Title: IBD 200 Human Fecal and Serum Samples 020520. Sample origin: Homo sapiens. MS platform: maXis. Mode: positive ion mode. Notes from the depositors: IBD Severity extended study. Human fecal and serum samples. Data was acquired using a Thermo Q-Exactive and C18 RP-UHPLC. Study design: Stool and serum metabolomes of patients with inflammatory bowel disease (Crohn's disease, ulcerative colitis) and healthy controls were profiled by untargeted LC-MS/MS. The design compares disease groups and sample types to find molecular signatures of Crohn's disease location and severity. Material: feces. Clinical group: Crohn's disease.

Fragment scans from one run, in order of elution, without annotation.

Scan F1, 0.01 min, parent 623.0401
peak_list = {623.0323: 1000, 558.0184: 235, 541.0115: 87, 540.0065: 834, 477.9911: 281, 475.9941: 164, 457.9863: 40, 455.9895: 119, 415.9741: 81, 413.9760: 98, 393.9723: 137, 351.9599: 42, 331.9525: 65}

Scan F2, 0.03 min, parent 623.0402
peak_list = {623.0320: 1000, 558.0179: 236, 541.0090: 88, 540.0069: 782, 478.9876: 37, 477.9910: 290, 475.9961: 140, 457.9836: 41, 455.9889: 106, 415.9755: 97, 413.9780: 78, 393.9708: 124, 351.9604: 37, 331.9547: 61}

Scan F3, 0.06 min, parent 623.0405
peak_list = {623.0316: 1000, 558.0175: 253, 541.0071: 82, 540.0070: 781, 477.9897: 296, 475.9957: 167, 455.9883: 138, 415.9741: 109, 413.9760: 81, 393.9709: 133, 351.9621: 51, 331.9532: 70}

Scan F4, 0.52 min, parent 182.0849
peak_list = {136.0757: 123, 123.0446: 106, 119.0500: 240, 118.0655: 41, 117.0582: 28, 108.0541: 26, 107.0498: 287, 105.0452: 102, 103.0562: 21, 96.0521: 24, 95.0496: 316, 94.0424: 21, 92.0581: 59, 91.0547: 1000, 77.0392: 216, 65.0390: 39}

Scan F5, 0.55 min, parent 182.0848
peak_list = {136.0762: 111, 123.0449: 97, 119.0491: 255, 118.0650: 20, 117.0575: 26, 107.0496: 292, 105.0450: 82, 103.0543: 21, 97.9700: 20, 95.0498: 295, 94.0417: 35, 92.0582: 46, 91.0546: 1000, 79.0547: 20, 77.0387: 176, 65.0385: 80}

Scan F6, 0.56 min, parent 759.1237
peak_list = {623.0339: 195, 622.0286: 1000, 139.0948: 23, 138.0911: 189, 122.0685: 30, 121.0656: 366}

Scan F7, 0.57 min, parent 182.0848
peak_list = {136.0758: 52, 123.0450: 74, 119.0498: 177, 118.0646: 35, 117.0583: 27, 108.0537: 24, 107.0500: 249, 105.0451: 122, 97.9691: 24, 95.0500: 326, 94.0423: 27, 92.0579: 72, 91.0549: 1000, 77.0391: 196, 65.0388: 85, 56.9422: 21, 55.9347: 20}

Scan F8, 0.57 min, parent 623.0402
peak_list = {623.0316: 1000, 558.0179: 221, 541.0092: 74, 540.0063: 787, 477.9891: 250, 475.9963: 140, 457.9832: 56, 455.9867: 128, 415.9714: 97, 413.9771: 87, 393.9701: 89, 351.9619: 41, 331.9557: 78}

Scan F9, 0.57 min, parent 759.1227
peak_list = {623.0305: 192, 622.0284: 1000, 139.0973: 24, 138.0919: 179, 122.0695: 38, 121.0652: 428}

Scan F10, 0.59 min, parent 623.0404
peak_list = {623.0316: 1000, 558.0178: 287, 541.0092: 93, 540.0058: 856, 477.9893: 316, 475.9955: 151, 457.9865: 46, 455.9887: 158, 415.9729: 93, 413.9790: 91, 393.9717: 175, 351.9608: 51, 331.9545: 76}

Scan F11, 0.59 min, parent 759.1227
peak_list = {623.0322: 165, 622.0278: 1000, 138.0908: 172, 122.0695: 39, 121.0651: 290}

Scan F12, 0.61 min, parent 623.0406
peak_list = {623.0314: 1000, 558.0157: 282, 541.0083: 87, 540.0061: 871, 477.9901: 326, 475.9951: 171, 457.9830: 41, 455.9859: 140, 415.9720: 114, 413.9785: 111, 393.9713: 154, 353.9568: 40, 351.9590: 53, 331.9554: 78, 289.9448: 42}

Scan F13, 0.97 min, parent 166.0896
peak_list = {121.0839: 24, 120.0816: 370, 119.0738: 35, 118.0665: 35, 105.0452: 186, 104.0579: 67, 103.0549: 1000, 102.0466: 41, 95.0496: 80, 93.0702: 44, 91.0549: 207, 79.0548: 65, 78.0427: 24, 77.0390: 409}

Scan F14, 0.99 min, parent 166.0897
peak_list = {121.0845: 24, 120.0814: 390, 119.0737: 35, 118.0654: 42, 105.0453: 232, 104.0578: 70, 103.0548: 1000, 102.0472: 37, 95.0498: 100, 93.0703: 48, 91.0549: 251, 79.0548: 73, 78.0421: 31, 77.0390: 472}

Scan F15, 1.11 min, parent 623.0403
peak_list = {623.0316: 1000, 558.0168: 275, 541.0051: 93, 540.0061: 812, 478.9908: 39, 477.9903: 332, 475.9941: 165, 457.9830: 51, 455.9885: 167, 415.9752: 88, 413.9784: 83, 395.9670: 37, 393.9721: 139, 351.9603: 66, 331.9565: 82}

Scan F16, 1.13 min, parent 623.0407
peak_list = {623.0327: 1000, 558.0186: 273, 541.0080: 80, 540.0061: 853, 477.9901: 354, 475.9930: 184, 455.9890: 132, 415.9725: 118, 413.9778: 114, 393.9727: 175, 353.9539: 42, 351.9614: 55, 331.9566: 70}

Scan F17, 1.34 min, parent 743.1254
peak_list = {623.0269: 126, 622.0326: 1000, 558.0106: 36, 122.0977: 206, 105.0701: 180}

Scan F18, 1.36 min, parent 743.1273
peak_list = {644.0170: 35, 624.0345: 34, 623.0317: 169, 622.0292: 1000, 539.9373: 21, 123.0998: 22, 122.0970: 186, 105.0695: 230}

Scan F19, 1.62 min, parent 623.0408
peak_list = {623.0325: 1000, 558.0158: 283, 541.0076: 120, 540.0063: 909, 477.9898: 288, 475.9941: 161, 457.9853: 57, 455.9898: 163, 415.9734: 103, 413.9777: 79, 393.9739: 159, 351.9609: 58, 331.9549: 83}

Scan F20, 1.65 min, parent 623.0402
peak_list = {623.0312: 1000, 558.0161: 297, 541.0084: 93, 540.0053: 886, 477.9896: 319, 475.9923: 145, 457.9852: 54, 455.9862: 124, 415.9714: 110, 413.9781: 96, 393.9705: 165, 353.9597: 40, 351.9605: 68, 333.9482: 42, 331.9554: 74, 269.9379: 37}

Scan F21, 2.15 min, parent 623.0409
peak_list = {623.0316: 1000, 558.0167: 246, 541.0063: 108, 540.0055: 800, 478.9835: 44, 477.9914: 315, 475.9948: 136, 457.9881: 38, 455.9888: 185, 415.9741: 108, 413.9788: 94, 393.9704: 138, 353.9566: 35, 351.9599: 65, 331.9554: 44, 291.9387: 37, 289.9464: 35, 269.9404: 40}

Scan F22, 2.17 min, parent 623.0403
peak_list = {623.0317: 1000, 559.0213: 37, 558.0142: 242, 541.0076: 103, 540.0070: 770, 477.9891: 278, 475.9936: 154, 457.9824: 57, 455.9895: 123, 415.9771: 80, 413.9766: 83, 395.9677: 36, 393.9714: 131, 351.9608: 46, 331.9539: 70}

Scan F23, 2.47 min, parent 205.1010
peak_list = {170.0574: 61, 159.0931: 38, 155.0605: 76, 146.0605: 306, 144.0813: 202, 143.0735: 540, 142.0666: 188, 132.0810: 216, 131.0711: 47, 130.0659: 268, 119.0714: 52, 118.0658: 1000, 117.0578: 306, 116.0549: 80, 115.0554: 546, 105.0699: 31, 103.0531: 26, 92.0577: 22, 91.0542: 223, 89.0406: 30}

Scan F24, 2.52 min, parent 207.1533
peak_list = {146.0600: 66, 144.0798: 193, 143.0744: 427, 142.0670: 261, 132.0820: 154, 131.0732: 71, 130.0675: 210, 127.0584: 40, 120.9542: 27, 119.0698: 88, 118.0653: 536, 117.0590: 207, 116.0588: 57, 115.0548: 337, 105.0681: 27, 103.0530: 28, 92.0590: 126, 91.0547: 1000, 90.0516: 34, 89.0392: 35, 74.9319: 29, 72.0824: 38, 65.0378: 57}

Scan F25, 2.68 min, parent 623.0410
peak_list = {623.0320: 1000, 559.0224: 45, 558.0182: 237, 541.0078: 75, 540.0065: 760, 478.9889: 46, 477.9913: 305, 475.9956: 139, 457.9835: 57, 455.9885: 142, 415.9724: 96, 413.9792: 95, 393.9732: 183, 351.9608: 52, 331.9537: 79, 291.9422: 41, 290.9303: 40}

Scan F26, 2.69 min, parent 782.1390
peak_list = {683.4354: 30, 623.0466: 40, 622.0352: 167, 494.2431: 31, 161.1079: 175, 145.0840: 197, 144.0822: 1000}

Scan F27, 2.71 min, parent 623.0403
peak_list = {623.0316: 1000, 558.0163: 271, 541.0081: 82, 540.0065: 951, 477.9896: 354, 475.9951: 174, 457.9861: 49, 455.9900: 144, 415.9742: 125, 413.9763: 88, 395.9693: 43, 393.9715: 190, 353.9562: 45, 351.9574: 59, 331.9535: 77}

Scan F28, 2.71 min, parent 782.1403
peak_list = {622.0302: 108, 161.1083: 192, 157.0818: 42, 144.0821: 1000}

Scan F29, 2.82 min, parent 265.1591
peak_list = {218.8964: 31, 121.0842: 135, 120.0816: 1000, 105.0460: 44, 103.0550: 296}

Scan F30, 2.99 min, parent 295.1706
peak_list = {137.0800: 89, 136.0766: 1000, 129.1023: 35, 119.0498: 551, 118.0670: 27, 107.0502: 90, 92.0586: 53, 91.0550: 751, 86.0980: 47}

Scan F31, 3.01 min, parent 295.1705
peak_list = {147.0465: 58, 137.0819: 111, 136.0766: 1000, 120.0806: 55, 119.0497: 393, 118.0662: 62, 107.0494: 66, 92.0574: 45, 91.0546: 504, 86.0976: 43, 84.0811: 44, 72.0825: 58, 70.0656: 38, 69.0708: 45}

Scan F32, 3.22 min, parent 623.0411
peak_list = {623.0319: 1000, 558.0170: 231, 541.0076: 97, 540.0070: 774, 478.9825: 40, 477.9904: 251, 475.9920: 164, 457.9834: 44, 455.9872: 109, 415.9749: 82, 413.9786: 108, 395.9653: 36, 393.9726: 119, 373.9670: 36, 353.9557: 34, 351.9632: 36, 331.9531: 60, 289.9435: 44, 125.9912: 39}

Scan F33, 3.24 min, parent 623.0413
peak_list = {623.0329: 1000, 559.0269: 37, 558.0179: 268, 541.0106: 94, 540.0050: 900, 478.9841: 52, 477.9902: 427, 475.9918: 149, 457.9843: 47, 455.9896: 151, 415.9730: 137, 413.9787: 119, 393.9707: 177, 353.9588: 43, 351.9598: 52, 331.9539: 85, 289.9440: 47, 269.9357: 37}

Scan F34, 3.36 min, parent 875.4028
peak_list = {858.3762: 37, 842.3726: 31, 768.3182: 32, 762.3389: 44, 761.3639: 37, 671.3173: 53, 616.2808: 78, 615.2836: 295, 614.2775: 1000, 596.2595: 46, 517.2299: 58, 359.1699: 173, 282.1489: 94, 253.1051: 49, 126.0565: 40}

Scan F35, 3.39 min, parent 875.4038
peak_list = {761.3695: 64, 616.2839: 106, 615.2834: 209, 614.2786: 1000, 596.2768: 57, 595.2847: 55, 359.1726: 80, 313.1503: 52, 299.1720: 48, 262.1279: 80, 253.1048: 97}

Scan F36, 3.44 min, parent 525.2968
peak_list = {429.1568: 267, 388.1817: 246, 240.0946: 275, 213.1625: 373, 213.1264: 564, 203.1041: 1000, 183.1527: 424, 171.1158: 297, 136.0758: 411, 129.1000: 263, 120.0810: 568, 86.0960: 326}

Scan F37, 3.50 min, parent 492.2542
peak_list = {316.1246: 56, 309.8674: 52, 307.1494: 171, 306.1466: 346, 288.1533: 97, 288.1313: 115, 260.1465: 74, 245.0916: 138, 243.1178: 77, 215.1391: 74, 206.1062: 60, 205.0975: 469, 189.0735: 123, 188.0718: 933, 187.1080: 379, 160.1182: 118, 159.1139: 1000, 155.1142: 52, 136.0772: 53, 120.0816: 53, 118.0637: 47, 114.0900: 67, 87.0567: 67, 86.0968: 79, 84.0449: 61, 74.0597: 102, 72.0819: 251, 70.0656: 88}

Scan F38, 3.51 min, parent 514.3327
peak_list = {344.1819: 54, 328.1429: 78, 324.9467: 66, 310.2143: 54, 300.1923: 109, 272.1195: 52, 215.1411: 98, 197.1316: 385, 189.1132: 93, 188.1131: 124, 187.1086: 1000, 185.0761: 50, 167.1104: 65, 166.0880: 50, 142.1285: 49, 136.0763: 156, 87.1006: 60, 86.0977: 211}

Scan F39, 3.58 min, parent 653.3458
peak_list = {653.3383: 1000, 192.1233: 39}

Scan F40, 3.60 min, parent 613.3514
peak_list = {611.3116: 242, 373.2033: 192, 272.1613: 1000, 201.1266: 253}

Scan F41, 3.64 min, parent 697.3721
peak_list = {697.3629: 1000, 229.1205: 38}

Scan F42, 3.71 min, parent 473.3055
peak_list = {356.1679: 63, 312.1562: 56, 272.0729: 56, 246.1961: 61, 243.1346: 228, 242.1494: 67, 231.1685: 107, 225.1261: 62, 221.0847: 60, 216.1394: 103, 215.1408: 1000, 201.1240: 113, 197.1323: 142, 193.0735: 65, 187.1424: 85, 185.1643: 70, 184.1143: 82, 183.1125: 75, 132.1034: 66, 131.1221: 58, 129.0661: 100, 123.0514: 55, 120.0823: 127, 102.0558: 94, 87.1014: 100, 86.0972: 452, 72.0813: 288, 70.0640: 57}

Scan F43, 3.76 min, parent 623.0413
peak_list = {623.0320: 1000, 558.0164: 258, 541.0118: 85, 540.0056: 764, 478.9908: 43, 477.9914: 308, 475.9938: 133, 457.9869: 35, 455.9880: 131, 415.9763: 77, 413.9792: 82, 393.9703: 158, 373.9650: 40, 353.9507: 37, 351.9621: 36, 331.9579: 77, 329.9577: 36, 291.9420: 38, 289.9475: 52}

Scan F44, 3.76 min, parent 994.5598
peak_list = {770.3796: 197, 769.3747: 411, 768.3767: 1000, 734.4102: 40, 671.3292: 36, 671.2942: 33, 637.2928: 44, 574.2739: 53}

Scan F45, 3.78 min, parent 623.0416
peak_list = {623.0328: 1000, 558.0150: 217, 541.0073: 96, 540.0078: 801, 477.9900: 252, 475.9962: 149, 457.9822: 38, 455.9859: 127, 415.9730: 126, 413.9775: 99, 393.9718: 149, 351.9603: 42, 331.9567: 73, 289.9461: 39}

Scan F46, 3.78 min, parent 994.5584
peak_list = {994.5479: 550, 770.3785: 54, 769.3848: 367, 768.3776: 1000, 768.3085: 30, 671.3191: 42, 618.9276: 30}

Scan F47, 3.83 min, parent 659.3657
peak_list = {657.3097: 56, 650.8450: 79, 650.3521: 65, 602.0341: 38, 594.3150: 64, 585.3108: 39, 555.0436: 35, 536.8045: 73, 494.2901: 40, 493.7917: 190, 493.2920: 201, 471.2675: 43, 378.2316: 36, 376.2259: 186, 335.1475: 49, 334.1447: 89, 333.1419: 464, 315.1302: 116, 288.1169: 75, 287.1390: 73, 246.1082: 219, 230.1582: 138, 229.1559: 1000, 228.1000: 315, 175.0731: 73, 157.0625: 58, 147.0741: 57, 70.0652: 111}

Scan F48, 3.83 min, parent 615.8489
peak_list = {615.8504: 166, 607.3292: 88, 559.3144: 70, 537.8094: 66, 537.3065: 185, 536.8031: 192, 527.8020: 66, 494.2946: 71, 493.7942: 173, 493.2904: 286, 484.2810: 53, 472.2931: 59, 469.9903: 61, 427.7419: 79, 389.7874: 59, 281.2322: 52, 246.1113: 226, 230.1611: 183, 229.1563: 1000, 215.1446: 73, 185.0939: 79, 181.0986: 94, 171.1142: 53, 159.0761: 226, 157.0933: 70, 131.0840: 218, 126.0549: 62, 116.0741: 68}

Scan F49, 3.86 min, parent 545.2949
peak_list = {542.2791: 1000, 437.2339: 724, 383.1935: 441, 133.0849: 469}

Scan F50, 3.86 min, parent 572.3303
peak_list = {569.3265: 87, 493.7928: 60, 493.2908: 105, 453.2521: 86, 452.2523: 128, 426.2618: 48, 359.2287: 43, 342.2126: 42, 340.1709: 240, 339.1668: 1000, 311.1718: 152, 261.1384: 43, 231.1675: 83, 229.1577: 138, 228.1332: 69, 225.1197: 40, 212.1128: 42, 211.1152: 54, 159.0873: 55, 136.0750: 45, 101.0718: 289, 86.1003: 65}

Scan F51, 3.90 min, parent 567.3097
peak_list = {565.2853: 422, 564.2881: 396, 511.2562: 182, 415.2219: 211, 340.1985: 281, 340.1675: 195, 339.1652: 1000, 243.1297: 355, 237.1285: 233, 231.1737: 262, 177.1188: 288, 173.0870: 214, 136.0757: 275, 133.0874: 403, 122.0629: 208, 120.0829: 256, 89.0592: 399}
